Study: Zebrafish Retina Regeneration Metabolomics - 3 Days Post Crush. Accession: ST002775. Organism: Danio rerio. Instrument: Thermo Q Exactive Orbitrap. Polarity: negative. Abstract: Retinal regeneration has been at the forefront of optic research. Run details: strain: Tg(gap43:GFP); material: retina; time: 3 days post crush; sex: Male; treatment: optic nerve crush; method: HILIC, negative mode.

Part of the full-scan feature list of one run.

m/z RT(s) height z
133.013 361 4.3e5 -
235.954 361 3.2e5 -
290.946 361 2.6e5 -
233.924 361 2.2e5 -
286.913 361 2.0e5 -
103.003 361 2.0e5 -
119.975 361 1.9e5 -
292.947 361 1.4e5 -
273.884 361 1.4e5 -
313.932 361 1.1e5 -
322.957 361 1.1e5 -
341.110 362 1.9e6 1
401.131 362 1.8e6 1
431.142 362 1.6e6 1
377.087 362 1.4e6 1
404.106 362 1.2e6 1
208.935 362 6.2e5 -
226.997 362 6.1e5 -
426.126 362 5.8e5 -
207.051 362 4.8e5 -
203.020 362 3.9e5 -
132.867 362 3.7e5 -
254.016 362 3.4e5 -
167.001 362 3.3e5 -
459.046 362 3.1e5 -
483.134 362 3.0e5 -
263.990 362 2.8e5 1
466.125 362 2.7e5 -
257.975 362 2.6e5 -
210.932 362 2.5e5 -
173.957 362 2.4e5 -
148.990 362 2.3e5 -
134.864 362 2.1e5 -
228.994 362 1.8e5 -
533.137 362 1.8e5 -
192.911 362 1.7e5 -
292.892 362 1.7e5 -
134.865 362 1.5e5 -
236.005 362 1.3e5 -
234.922 362 1.3e5 -
